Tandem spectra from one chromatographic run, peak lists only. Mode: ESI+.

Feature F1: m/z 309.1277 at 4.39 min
87.0955(11) | 93.0731(9) | 95.0838(8) | 99.0440(7) | 107.0508(7) | 121.0641(9) | 151.1121(8) | 155.1017(11) | 157.0822(7) | 177.0610(7) | 191.0922(7) | 193.1431(8) | 202.1322(8) | 209.0910(8) | 215.0564(8) | 223.0585(7) | 223.1328(7) | 224.1186(7) | 233.1549(7) | 238.1470(7) | 274.1855(10) | 275.1967(7) | 280.0911(8) | 281.1219(7) | 292.1466(8) | 293.2096(16) | 299.1421(8) | 309.1302(100)

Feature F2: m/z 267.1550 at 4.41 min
105.0678(19) | 115.1066(25) | 117.0921(26) | 121.1017(20) | 125.0963(17) | 137.0563(21) | 149.0974(20) | 168.0992(26) | 169.1206(26) | 180.1113(22) | 181.1230(32) | 200.1190(19) | 205.1251(11) | 209.1232(25) | 215.1358(15) | 231.1619(22) | 249.1441(55) | 249.1825(11) | 250.2336(20) | 251.1259(14) | 251.1954(16) | 260.1043(28) | 267.1551(100)

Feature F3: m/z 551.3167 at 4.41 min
107.0861(26) | 109.1027(23) | 135.1211(26) | 145.1073(24) | 157.1300(22) | 184.0719(33) | 189.1266(28) | 236.1695(26) | 241.1349(27) | 251.1342(22) | 251.1669(24) | 291.1066(23) | 292.0384(24) | 293.2137(22) | 296.1742(25) | 305.1660(22) | 311.2037(25) | 321.1146(23) | 361.2438(25) | 491.2732(24) | 526.9822(24) | 528.7529(23) | 535.3154(26) | 549.2553(29) | 549.3014(83) | 549.3155(33) | 549.3869(30) | 551.3168(100)

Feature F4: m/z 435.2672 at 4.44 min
101.0570(21) | 138.1076(25) | 149.0951(19) | 155.0650(19) | 171.1002(19) | 177.0907(21) | 179.1212(19) | 183.1091(21) | 203.1463(20) | 209.0765(19) | 209.1217(19) | 210.0857(22) | 213.1078(24) | 245.1422(23) | 259.0970(19) | 269.2144(24) | 291.1723(19) | 292.0930(19) | 295.1917(19) | 305.1780(19) | 377.2312(19) | 398.2759(20) | 398.3156(23) | 417.2882(23) | 418.1674(24) | 433.2202(30) | 433.2567(63) | 435.2693(100)

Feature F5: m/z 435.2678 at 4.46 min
99.0450(11) | 115.0537(15) | 169.1231(19) | 181.0487(14) | 185.1545(11) | 193.1157(11) | 202.1127(12) | 211.1178(12) | 215.1444(12) | 223.1778(14) | 229.1315(15) | 233.0732(12) | 237.1466(13) | 251.0910(14) | 265.1353(15) | 269.1677(13) | 283.0858(11) | 304.1647(12) | 317.2257(12) | 357.2086(11) | 376.1754(11) | 378.2330(14) | 391.2363(15) | 419.2398(15) | 421.2307(11) | 433.0511(12) | 433.2550(50) | 435.2686(100)

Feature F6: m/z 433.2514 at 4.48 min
123.0754(29) | 124.1137(31) | 125.0985(29) | 157.0811(33) | 175.1137(30) | 179.0650(28) | 183.1358(27) | 186.1857(27) | 189.1402(28) | 227.1285(28) | 231.1102(30) | 233.0975(29) | 235.2154(30) | 251.1289(30) | 251.1826(30) | 278.2084(28) | 299.2666(35) | 309.1342(34) | 329.1977(30) | 333.2097(32) | 339.1798(30) | 359.1422(27) | 381.2482(31) | 389.2064(27) | 397.2178(41) | 415.2249(31) | 431.2668(43) | 433.2480(100)

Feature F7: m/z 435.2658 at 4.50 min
97.1025(8) | 139.0497(9) | 162.1013(8) | 167.1064(11) | 175.1163(11) | 177.0878(9) | 178.0564(10) | 181.0826(8) | 191.0594(8) | 209.0740(8) | 210.1264(9) | 211.0801(8) | 225.1033(9) | 247.1556(8) | 259.1542(9) | 269.1323(11) | 279.1557(9) | 334.1991(10) | 343.2061(8) | 373.2532(11) | 377.1802(8) | 390.2149(10) | 391.2362(8) | 399.2323(15) | 433.2270(13) | 433.2371(13) | 433.2541(32) | 435.2701(100)

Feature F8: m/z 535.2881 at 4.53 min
123.0819(7) | 175.0557(8) | 177.9315(7) | 185.1328(8) | 204.1164(8) | 227.1312(8) | 251.1257(7) | 263.0737(8) | 263.1631(10) | 265.1032(100) | 265.1418(8) | 266.1097(7) | 284.2261(8) | 291.1456(9) | 307.1938(8) | 335.1791(11) | 347.1889(7) | 365.1183(8) | 393.6901(10) | 397.2386(8) | 415.2362(13) | 419.2379(9) | 451.2829(9) | 461.2173(7) | 474.2495(9) | 491.2065(8) | 533.2853(19) | 533.2962(14)

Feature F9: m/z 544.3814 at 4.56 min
101.0669(24) | 111.0814(23) | 125.0954(24) | 139.0756(42) | 149.0949(27) | 156.0882(22) | 178.0618(25) | 185.0895(26) | 195.1051(24) | 211.0889(22) | 227.1298(43) | 228.1288(29) | 264.2301(25) | 266.2513(28) | 271.0831(24) | 275.0723(22) | 284.2510(42) | 302.2657(100) | 306.1268(32) | 309.1972(28) | 373.1826(23) | 378.2758(24) | 379.2214(23) | 383.2108(24) | 400.6995(22) | 459.2162(23) | 501.3573(22) | 529.3207(23)

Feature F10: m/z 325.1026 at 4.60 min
101.0590(24) | 115.0624(24) | 119.0852(18) | 125.0897(20) | 153.0824(18) | 183.1058(21) | 185.0679(27) | 189.0527(24) | 189.1120(21) | 194.0720(27) | 205.1251(21) | 207.0548(18) | 207.1064(25) | 213.1657(18) | 227.0684(19) | 243.1740(18) | 247.0352(21) | 271.1259(20) | 277.1267(18) | 279.1993(18) | 281.1994(20) | 289.1291(21) | 289.1798(19) | 291.2357(18) | 307.1871(18) | 309.1939(20) | 323.2629(29) | 325.1058(100)

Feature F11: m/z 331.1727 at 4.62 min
107.0838(12) | 113.0597(100) | 113.0862(11) | 113.1031(7) | 114.0652(12) | 122.1072(10) | 166.0883(7) | 167.0702(9) | 167.1397(9) | 185.1190(6) | 223.1299(8) | 229.1583(6) | 230.0576(9) | 240.2330(19) | 245.0684(6) | 264.2764(5) | 267.1561(7) | 269.1516(9) | 269.2039(4) | 270.2177(4) | 271.1056(9) | 275.0778(13) | 295.1795(8) | 299.0870(7) | 327.1805(11) | 329.1755(9)

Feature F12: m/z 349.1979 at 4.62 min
97.1043(7) | 105.0676(8) | 113.0595(100) | 113.0947(5) | 114.0622(22) | 161.0026(7) | 167.0650(8) | 178.1279(5) | 181.1065(4) | 201.1030(5) | 209.1458(3) | 233.1185(7) | 241.2364(9) | 242.2458(8) | 243.2359(9) | 244.2421(8) | 245.2461(6) | 263.1574(8) | 266.1250(6) | 293.1790(8) | 296.2285(4) | 297.1780(8) | 305.1689(5) | 321.1175(5) | 331.1682(13) | 332.2212(5) | 333.2092(7) | 347.1811(4)

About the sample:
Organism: Homo sapiens
MS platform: maXis
Study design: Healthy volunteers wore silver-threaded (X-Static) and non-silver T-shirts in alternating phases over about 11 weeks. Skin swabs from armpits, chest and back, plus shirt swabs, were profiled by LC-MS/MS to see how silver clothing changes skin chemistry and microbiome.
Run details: time: Week 3; method: reverse phase C18, positive ESI, Maxis Impact II; material: skin swab, lower back; clinical group: healthy
Title: Lululemon clothes study
